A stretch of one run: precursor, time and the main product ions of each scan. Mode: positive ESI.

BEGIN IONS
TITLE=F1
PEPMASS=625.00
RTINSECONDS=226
69.0446 10
77.0387 12
84.9598 11
106.0653 26
107.0493 97
112.1120 15
132.0656 36
135.0449 11
138.0914 14
151.1227 13
167.1177 17
209.1069 33
213.0909 33
249.1963 62
250.1989 10
289.1610 15
319.1724 20
347.1672 14
362.2407 54
363.1989 18
363.2444 10
436.2148 100
437.2274 38
451.2143 79
452.2143 16
465.1948 10
477.2297 25
539.1882 22
END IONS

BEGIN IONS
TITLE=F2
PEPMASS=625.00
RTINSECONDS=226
84.9598 12
106.0651 36
107.0494 66
112.1118 16
132.0654 31
151.1233 14
167.1178 19
209.1068 49
213.0912 31
249.1960 63
250.1988 11
283.1578 11
289.1619 15
319.1717 15
333.1873 11
347.1679 20
362.2406 82
363.1975 19
363.2444 13
436.2147 100
437.2316 64
438.2342 11
451.2140 95
452.2157 19
465.1947 11
477.2299 18
539.1875 24
612.2843 11
END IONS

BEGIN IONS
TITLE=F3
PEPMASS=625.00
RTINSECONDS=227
69.0448 10
84.9597 11
106.0652 43
107.0495 35
112.1121 15
132.0651 18
133.0857 10
151.1227 11
167.1182 16
209.1073 54
213.0910 23
249.1963 57
283.1576 10
333.1881 12
340.2591 10
347.1670 19
362.2412 93
363.1988 20
363.2447 17
436.2151 63
437.2336 90
438.2381 16
451.2148 100
452.2161 18
465.1942 10
493.3000 12
539.1886 17
612.2848 11
END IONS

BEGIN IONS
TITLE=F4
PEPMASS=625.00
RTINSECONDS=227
84.9597 7
106.0653 35
107.0498 16
112.1124 10
132.0654 9
133.0857 9
151.1232 8
167.1177 10
209.1074 44
210.1111 7
213.0912 13
249.1963 36
279.0932 7
333.1899 8
340.2592 8
347.1683 14
362.2414 73
363.1989 14
363.2445 12
436.2156 26
437.2346 100
438.2386 19
451.2147 80
452.2171 14
465.1943 7
493.2988 9
539.1886 9
612.2843 7
END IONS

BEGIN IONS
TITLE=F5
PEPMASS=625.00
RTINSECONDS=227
84.9600 5
106.0651 23
107.0497 8
112.1120 7
133.0856 7
151.1229 5
167.1177 6
209.1073 31
210.1104 4
213.0914 9
249.1963 22
279.0943 5
283.1574 5
333.1887 4
340.2598 5
347.1670 8
362.2406 45
363.1975 8
363.2434 8
436.2158 7
437.2350 100
438.2383 20
451.2145 63
452.2185 11
453.2139 6
465.1949 5
493.2985 8
539.1890 5
END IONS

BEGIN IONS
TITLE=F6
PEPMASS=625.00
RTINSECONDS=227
106.0651 16
133.0859 6
167.1178 5
209.1074 22
213.0906 6
249.1962 16
347.1673 5
362.2409 29
363.1984 5
363.2440 5
437.2351 100
438.2388 19
451.2143 51
452.2178 10
453.2116 5
493.2985 7
END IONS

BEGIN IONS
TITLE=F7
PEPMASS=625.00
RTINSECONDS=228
106.0650 13
133.0858 6
209.1072 16
213.0912 5
249.1960 15
362.2407 21
437.2350 100
438.2389 19
451.2143 40
452.2183 8
453.2115 5
493.2993 5
END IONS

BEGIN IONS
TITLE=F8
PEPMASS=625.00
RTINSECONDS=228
106.0651 11
133.0857 5
167.1174 4
209.1070 14
213.0906 5
249.1958 16
362.2408 18
437.2346 100
438.2384 18
451.2139 29
452.2173 5
453.2100 5
END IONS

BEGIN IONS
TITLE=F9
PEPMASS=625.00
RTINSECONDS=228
69.0446 14
84.9595 4
89.0597 9
106.0652 13
133.0862 6
167.1179 6
209.1077 13
213.0913 5
249.1967 21
362.2421 19
437.2364 100
438.2403 19
451.2157 20
453.2111 4
END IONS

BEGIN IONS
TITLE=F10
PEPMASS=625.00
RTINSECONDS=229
106.0651 7
133.0859 5
167.1177 6
209.1075 10
249.1962 19
362.2412 20
437.2353 100
438.2390 19
451.2145 16
453.2098 5
END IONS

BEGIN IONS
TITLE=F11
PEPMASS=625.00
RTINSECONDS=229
106.0653 6
133.0861 5
167.1177 5
209.1072 8
213.0912 4
249.1964 18
362.2411 20
437.2354 100
438.2388 19
451.2143 13
453.2102 5
END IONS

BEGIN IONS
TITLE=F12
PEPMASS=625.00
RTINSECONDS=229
106.0653 5
133.0857 5
209.1072 7
213.0908 4
249.1960 13
362.2409 18
437.2352 100
438.2386 19
451.2144 11
453.2098 5
END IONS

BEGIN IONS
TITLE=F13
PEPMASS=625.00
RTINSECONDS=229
106.0653 5
133.0856 5
209.1073 7
213.0912 5
249.1961 10
362.2413 15
437.2351 100
438.2408 16
451.2149 10
453.2093 6
END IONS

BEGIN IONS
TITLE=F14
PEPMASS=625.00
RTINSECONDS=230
106.0653 9
133.0858 4
209.1073 11
213.0912 4
437.2354 100
438.2388 20
451.2144 8
453.2094 5
END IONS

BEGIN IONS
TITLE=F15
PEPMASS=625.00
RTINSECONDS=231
106.0651 12
133.0859 5
209.1072 15
213.0909 4
437.2354 100
438.2420 17
451.2145 7
453.2091 6
END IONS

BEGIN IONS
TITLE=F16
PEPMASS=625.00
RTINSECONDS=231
106.0652 11
133.0857 6
209.1073 14
437.2345 100
438.2398 17
451.2144 6
453.2087 6
END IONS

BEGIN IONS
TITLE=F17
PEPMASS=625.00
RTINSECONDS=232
106.0651 5
133.0857 4
152.0619 7
165.0693 6
209.1071 6
213.0907 11
249.1960 7
437.2350 100
438.2386 18
451.2142 6
453.2089 4
END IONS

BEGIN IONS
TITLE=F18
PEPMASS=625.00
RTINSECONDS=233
91.0542 7
106.0650 6
107.0497 5
133.0859 4
152.0618 10
165.0692 9
165.1018 6
167.0837 5
167.1175 6
192.1015 5
195.0804 4
209.1074 7
213.0911 18
249.1960 14
259.1519 4
283.1575 4
437.2351 100
438.2385 18
451.2139 6
453.2098 4
507.3145 7
END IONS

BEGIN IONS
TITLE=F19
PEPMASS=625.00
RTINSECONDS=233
84.9599 7
91.0542 18
106.0654 10
107.0496 9
112.1121 7
134.0599 9
152.0617 13
162.0554 10
165.0692 14
165.1019 18
167.0837 7
167.1176 14
192.1016 18
195.0799 7
209.1068 10
213.0909 27
247.1806 9
249.1960 32
259.1518 11
279.0933 7
283.1563 10
347.1674 11
395.2147 7
437.2349 100
438.2391 18
451.2142 7
507.3143 18
619.4161 9
END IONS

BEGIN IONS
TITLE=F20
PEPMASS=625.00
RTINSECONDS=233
69.0443 17
84.9598 20
91.0540 51
106.0657 23
107.0499 22
112.1125 21
114.0914 17
134.0599 30
150.0909 23
152.0619 22
162.0553 34
165.0690 25
165.1017 52
167.1174 37
192.1016 60
209.1061 17
213.0907 44
247.1807 29
249.1960 81
259.1522 32
283.1564 26
347.1680 27
395.2156 18
437.2350 100
438.2380 17
480.2575 17
507.3142 54
619.4147 25
END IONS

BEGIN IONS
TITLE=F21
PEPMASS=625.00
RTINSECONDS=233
69.0444 20
84.9597 22
91.0540 63
106.0653 22
107.0498 27
112.1119 21
114.0913 19
134.0598 38
150.0909 32
162.0546 39
165.0688 25
165.1018 71
167.1175 43
192.1019 91
201.0477 18
213.0907 36
247.1804 35
249.1964 100
259.1510 39
279.0924 21
283.1557 29
347.1674 28
395.2151 24
437.2345 47
480.2632 21
507.3145 70
521.2568 28
619.4155 28
END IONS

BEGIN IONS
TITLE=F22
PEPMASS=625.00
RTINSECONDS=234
69.0448 21
84.9598 21
91.0542 60
106.0654 21
107.0496 23
112.1125 20
114.0919 20
134.0602 32
150.0912 33
162.0551 27
165.0692 21
165.1016 63
167.1174 42
192.1017 93
213.0909 31
247.1801 34
249.1958 100
250.1981 17
259.1518 39
279.0931 16
283.1562 27
347.1672 19
395.2150 28
437.2350 21
480.2524 26
507.3149 69
521.2571 29
619.4145 31
END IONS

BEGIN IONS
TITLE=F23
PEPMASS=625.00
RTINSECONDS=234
69.0447 20
84.9594 16
91.0539 45
107.0490 17
112.1119 13
114.0910 14
134.0597 21
149.0238 13
149.0831 13
150.0904 28
162.0556 15
165.0688 16
165.1016 45
167.1173 44
192.1017 80
213.0909 25
247.1797 22
249.1956 100
250.1977 19
259.1516 32
279.0926 15
283.1566 19
351.1347 14
395.2138 24
480.2458 20
507.3137 60
521.2555 27
619.4141 25
END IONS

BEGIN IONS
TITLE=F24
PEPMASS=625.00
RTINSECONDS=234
69.0448 17
84.9595 10
91.0543 31
107.0496 12
112.1125 10
114.0918 10
134.0602 14
149.0229 10
150.0914 23
151.1229 13
165.0701 12
165.1019 25
167.1173 45
192.1019 61
213.0911 19
247.1809 12
249.1963 100
250.1982 17
259.1515 23
279.0936 11
283.1560 13
351.1351 14
395.2149 21
480.2457 20
507.3142 48
508.3170 10
521.2561 23
619.4142 20
END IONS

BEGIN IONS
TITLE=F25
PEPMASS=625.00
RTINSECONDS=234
69.0448 15
84.9596 8
91.0544 23
107.0494 8
112.1121 8
114.0916 8
134.0605 9
149.0236 8
149.0836 8
150.0907 17
151.1227 10
165.0692 9
165.1015 13
167.1174 42
192.1015 47
213.0907 17
249.1962 100
250.1985 16
259.1513 16
279.0938 7
283.1570 11
351.1338 9
395.2143 16
480.2443 17
507.3139 42
508.3165 10
521.2567 19
619.4152 16
END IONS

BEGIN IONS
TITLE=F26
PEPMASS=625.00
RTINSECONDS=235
69.0446 15
84.9599 8
91.0541 23
107.0493 8
108.0807 8
114.0916 7
130.0652 9
134.0602 10
149.0237 7
149.0827 9
150.0909 19
151.1225 9
165.0693 9
165.1012 9
167.1176 45
192.1018 51
201.0473 7
213.0909 16
249.1959 100
250.1986 18
259.1518 16
283.1563 10
395.2145 16
480.2446 19
507.3145 56
508.3171 13
521.2562 19
619.4146 17
END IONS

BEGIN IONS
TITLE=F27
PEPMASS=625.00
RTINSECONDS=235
69.0446 14
91.0543 29
107.0493 10
108.0806 9
114.0916 9
130.0655 10
134.0602 11
149.0830 9
150.0908 23
151.1230 9
152.0622 9
165.0701 12
167.1175 45
192.1020 63
213.0916 21
249.1960 100
250.1982 17
259.1521 18
279.0938 8
283.1566 11
333.1887 9
395.2154 21
480.2455 25
495.2391 9
507.3146 76
508.3176 18
521.2563 22
619.4149 20
END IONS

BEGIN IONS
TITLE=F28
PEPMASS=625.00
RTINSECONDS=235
69.0446 14
84.9595 10
91.0543 44
107.0493 13
108.0806 12
114.0919 12
134.0605 14
149.0836 13
150.0908 27
152.0619 10
165.0698 17
167.1177 41
192.1021 76
213.0913 26
249.1963 89
250.1975 15
259.1519 25
279.0941 11
283.1573 14
333.1882 16
347.1685 10
395.2150 30
480.2460 36
495.2401 17
507.3151 100
508.3179 23
521.2563 27
619.4141 24
END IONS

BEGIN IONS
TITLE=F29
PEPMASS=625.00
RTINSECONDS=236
84.9598 11
91.0543 65
107.0492 16
108.0806 11
112.1120 11
114.0920 14
134.0603 13
149.0837 12
150.0910 27
152.0621 11
165.0701 22
167.1176 28
192.1020 75
213.0912 30
249.1962 61
259.1524 26
279.0947 12
283.1570 13
333.1885 21
347.1673 11
362.1587 12
395.2148 46
480.2465 41
495.2398 24
507.3148 100
508.3183 23
521.2565 33
619.4139 29
END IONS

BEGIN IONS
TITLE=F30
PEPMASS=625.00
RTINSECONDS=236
84.9599 13
91.0542 89
107.0499 17
112.1124 12
114.0917 18
150.0914 22
152.0622 13
165.0696 27
167.1174 19
192.1016 59
201.0472 12
213.0904 31
249.1961 40
259.1522 27
283.1572 13
333.1875 25
347.1673 16
362.1602 16
395.2142 67
396.2179 12
480.2453 49
495.2402 35
507.3144 100
508.3167 25
521.2568 36
584.4377 11
619.4147 40
620.4177 13
END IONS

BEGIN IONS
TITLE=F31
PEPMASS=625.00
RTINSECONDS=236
84.9597 14
91.0542 93
107.0490 16
112.1122 14
114.0911 22
150.0907 15
152.0614 16
165.0695 32
192.1019 43
213.0910 33
249.1958 21
259.1516 28
279.0932 14
333.1877 28
347.1666 20
362.1591 15
391.1931 13
395.2146 92
396.2177 16
408.2457 13
480.2433 55
495.2396 45
507.3142 100
508.3174 26
521.2565 43
584.4374 13
619.4142 56
620.4171 17
END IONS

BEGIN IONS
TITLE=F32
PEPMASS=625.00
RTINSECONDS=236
84.9598 14
91.0543 84
107.0499 18
112.1120 17
114.0917 25
152.0621 18
165.0695 30
192.1019 25
201.0471 14
213.0910 34
241.0862 19
259.1520 30
279.0930 13
333.1878 36
347.1668 22
362.1597 17
395.2148 95
396.2193 16
408.2464 17
447.1837 14
480.2423 53
495.2401 57
507.3148 100
508.3176 24
521.2564 49
584.4370 13
619.4146 71
620.4173 21
END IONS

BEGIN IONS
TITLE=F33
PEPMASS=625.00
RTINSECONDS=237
84.9594 14
91.0543 59
107.0495 16
112.1119 16
114.0914 23
152.0623 18
165.0695 26
192.1021 13
201.0473 14
213.0910 37
241.0856 19
259.1525 30
279.0941 18
333.1880 47
347.1680 24
362.1591 14
391.1929 15
395.2145 76
396.2177 13
408.2458 19
480.2416 54
495.2404 66
507.3136 100
508.3174 24
509.2195 13
521.2560 54
619.4140 71
620.4166 22
END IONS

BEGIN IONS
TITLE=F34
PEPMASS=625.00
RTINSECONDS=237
84.9601 15
91.0544 41
107.0494 14
112.1117 14
114.0913 17
152.0618 17
165.0691 20
167.0841 14
170.1170 18
201.0464 14
213.0908 37
241.0858 20
259.1516 25
279.0943 17
333.1879 59
347.1672 26
362.1604 14
391.1934 16
395.2144 54
408.2459 19
480.2409 49
495.2401 72
507.3145 100
508.3177 24
521.2567 66
522.2608 14
619.4142 64
620.4170 20
END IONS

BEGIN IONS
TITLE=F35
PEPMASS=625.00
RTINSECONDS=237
91.0540 23
107.0497 13
109.1013 13
112.1124 15
114.0917 15
152.0619 14
165.0698 18
170.1173 17
213.0908 44
241.0864 12
259.1517 20
279.0944 13
333.1878 74
347.1671 23
362.1599 13
391.1932 15
395.2143 40
408.2458 15
480.2408 44
495.2400 70
496.2423 14
507.3143 100
508.3170 26
509.2197 13
521.2560 67
522.2609 13
619.4143 54
620.4163 16
END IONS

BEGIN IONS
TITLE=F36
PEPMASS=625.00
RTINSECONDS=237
84.9597 11
91.0546 15
107.0493 11
112.1125 11
114.0919 12
152.0620 13
165.0696 13
170.1172 13
201.0474 10
213.0909 45
259.1523 14
279.0935 10
333.1881 73
334.1922 10
347.1672 21
391.1939 15
395.2147 25
408.2452 11
480.2408 37
495.2399 66
496.2417 12
507.3145 100
508.3174 23
509.2192 12
521.2565 51
522.2594 10
619.4144 45
620.4182 13
END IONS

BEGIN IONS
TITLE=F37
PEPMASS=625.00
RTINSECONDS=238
84.9601 9
91.0539 10
107.0493 10
112.1121 9
114.0916 12
152.0622 12
165.0692 12
167.0836 8
195.0804 8
213.0910 54
259.1518 11
333.1875 67
334.1913 10
347.1672 19
391.1929 15
395.2141 19
407.2253 10
408.2426 9
480.2411 46
481.2500 11
495.2398 62
496.2423 13
507.3143 100
508.3175 25
509.2205 10
521.2562 35
619.4142 44
620.4172 13
END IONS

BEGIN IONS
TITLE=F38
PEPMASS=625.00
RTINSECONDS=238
84.9598 9
91.0544 10
107.0496 9
112.1124 8
114.0914 11
152.0616 12
165.0690 9
167.0840 8
213.0908 46
259.1515 9
279.0933 7
333.1881 64
334.1917 9
347.1667 19
391.1924 14
395.2144 20
407.2253 10
408.2440 10
480.2410 61
481.2520 20
495.2404 60
496.2419 13
507.3147 100
508.3174 24
509.2209 10
521.2561 22
619.4139 43
620.4177 13
END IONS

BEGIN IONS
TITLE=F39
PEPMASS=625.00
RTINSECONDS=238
84.9599 8
91.0544 9
107.0493 9
112.1125 7
114.0910 10
133.0855 7
152.0618 8
165.0701 8
213.0911 34
259.1523 9
279.0942 8
333.1880 55
347.1673 22
391.1938 14
395.2148 21
405.1748 7
407.2245 9
408.2461 10
480.2411 76
481.2540 31
495.2401 56
496.2391 13
507.3146 100
508.3173 24
509.2202 9
521.2571 10
619.4141 40
620.4182 12
END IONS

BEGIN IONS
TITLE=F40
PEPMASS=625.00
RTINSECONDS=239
84.9599 8
91.0548 8
107.0494 7
112.1126 7
114.0915 11
133.0856 9
201.0471 7
213.0910 25
259.1520 9
333.1882 52
334.1925 7
347.1668 25
363.1988 7
391.1930 15
395.2144 28
405.1738 7
407.2238 10
408.2452 9
480.2409 72
481.2574 52
482.2616 9
495.2408 64
496.2398 14
507.3145 100
508.3180 25
509.2210 7
619.4146 34
620.4184 11
END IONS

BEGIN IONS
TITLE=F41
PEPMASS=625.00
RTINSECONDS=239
84.9602 8
91.0546 9
107.0493 7
112.1124 8
114.0913 10
133.0853 11
213.0913 17
259.1522 10
321.0949 8
333.1880 57
334.1929 8
347.1673 28
363.1989 10
391.1935 17
395.2146 30
405.1732 8
407.2246 10
408.2438 9
480.2414 54
481.2595 87
482.2627 17
495.2407 72
496.2424 16
507.3146 100
508.3181 24
509.2204 8
619.4140 27
620.4180 9
END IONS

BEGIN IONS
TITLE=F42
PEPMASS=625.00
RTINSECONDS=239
91.0546 5
114.0917 7
133.0857 9
146.0608 7
213.0917 7
249.1975 6
259.1522 7
321.0952 6
333.1888 43
334.1925 6
347.1678 18
363.1987 6
391.1932 13
395.2157 20
405.1731 5
407.2249 8
408.2440 5
480.2419 20
481.2615 100
482.2653 21
495.2411 61
496.2437 13
497.2394 7
507.3153 58
508.3186 14
509.2211 5
619.4151 17
620.4181 5
END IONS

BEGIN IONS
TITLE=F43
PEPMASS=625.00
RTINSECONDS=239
133.0854 7
146.0605 6
213.0916 4
249.1968 6
321.0953 4
333.1884 29
334.1917 4
347.1673 10
363.1988 4
391.1931 8
395.2151 12
407.2239 5
480.2410 6
481.2613 100
482.2652 20
495.2408 47
496.2433 9
497.2387 7
507.3147 30
508.3182 8
619.4147 9
END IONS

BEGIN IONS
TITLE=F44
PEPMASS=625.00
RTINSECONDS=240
133.0861 6
146.0604 5
249.1964 6
333.1878 23
347.1670 7
391.1937 5
395.2149 8
481.2613 100
482.2650 20
495.2406 37
496.2441 7
497.2375 6
507.3146 21
508.3174 5
619.4139 6
END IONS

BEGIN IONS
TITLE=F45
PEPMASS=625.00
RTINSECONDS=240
133.0859 6
146.0604 4
249.1961 6
333.1881 17
347.1674 4
395.2148 5
481.2614 100
482.2652 21
495.2406 27
496.2439 5
497.2372 6
507.3150 18
508.3182 5
619.4155 6
END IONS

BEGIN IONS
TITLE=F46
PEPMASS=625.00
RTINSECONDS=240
133.0857 5
249.1961 7
333.1882 11
481.2615 100
482.2651 20
495.2406 20
497.2362 6
507.3147 19
508.3178 5
619.4146 6
END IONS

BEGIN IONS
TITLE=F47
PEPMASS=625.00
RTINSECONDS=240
133.0857 6
249.1961 6
333.1880 7
481.2616 100
482.2649 21
495.2408 15
497.2356 5
507.3147 20
508.3177 5
619.4147 6
END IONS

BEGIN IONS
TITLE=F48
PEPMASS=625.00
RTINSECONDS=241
133.0858 6
249.1963 7
333.1880 5
481.2619 100
482.2646 18
495.2410 14
497.2360 6
507.3151 21
508.3180 5
619.4150 6
END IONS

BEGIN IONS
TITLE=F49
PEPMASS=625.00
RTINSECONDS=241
133.0857 6
249.1963 7
481.2610 100
482.2669 19
495.2410 12
497.2362 6
507.3152 18
508.3181 4
619.4148 6
END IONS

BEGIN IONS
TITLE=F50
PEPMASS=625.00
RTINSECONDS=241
133.0856 5
249.1962 7
481.2621 100
482.2655 17
495.2408 11
497.2354 6
507.3145 13
619.4142 6
END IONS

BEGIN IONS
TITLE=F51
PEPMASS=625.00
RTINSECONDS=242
133.0855 5
249.1960 7
481.2617 100
482.2650 21
495.2409 10
497.2358 6
507.3149 12
619.4142 6
END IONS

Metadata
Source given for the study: cover crops
Method: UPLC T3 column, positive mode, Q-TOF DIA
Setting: hydroponic
Material: root exudate
Study: CoverCrop RootExudates LCMS/MS DIA
Repository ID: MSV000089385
